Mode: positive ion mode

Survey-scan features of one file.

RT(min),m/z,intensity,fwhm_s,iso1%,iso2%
4.21,141.965,5.6e1,6,-,-
4.21,102.091,2.0e1,7,-,-
4.21,567.983,1.5e1,4,-,-
4.22,757.215,5.4e1,3,-,-
4.23,627.171,1.4e1,3,-,-
4.24,593.170,4.4e1,5,-,-
4.24,610.279,3.1e1,5,-,-
4.24,612.174,3.4e1,8,-,-
4.25,151.044,2.3e1,5,-,-
4.26,130.975,2.2e1,5,-,-
4.27,533.172,3.9e1,5,-,-
4.27,651.096,3.6e1,4,-,-
4.28,341.147,2.4e1,5,-,-
4.29,1838.455,2.0e1,3,-,-
4.30,617.151,5.8e1,5,-,-
4.31,102.095,1.8e1,7,-,-
4.33,339.083,5.7e1,5,-,-
4.34,815.224,4.7e1,2,-,-
4.34,158.963,3.8e1,8,-,-
4.34,738.137,1.7e1,5,-,-
4.35,111.022,3.0e1,15,-,-
4.35,401.173,2.1e1,3,-,-
4.35,593.158,5.7e1,10,-,-
4.35,113.969,4.5e1,6,-,-
4.37,355.115,3.5e1,2,-,-
4.38,197.088,6.0e1,2,-,-
4.38,105.037,3.6e1,3,-,-
4.38,182.983,1.3e1,6,-,-
4.39,810.124,3.7e1,3,-,-
4.39,202.094,2.5e1,5,-,-
4.39,665.087,1.9e1,3,-,-
4.40,1544.401,4.6e1,2,-,-
4.40,542.205,4.1e1,3,-,-
4.40,1382.337,3.3e1,3,-,-
4.40,143.111,2.5e1,3,-,-
4.41,840.123,4.2e1,5,-,-
4.41,1464.298,3.1e1,4,-,-
4.41,803.217,2.0e1,4,-,-
4.41,843.147,1.3e1,3,-,-
4.42,625.584,2.4e1,3,-,-
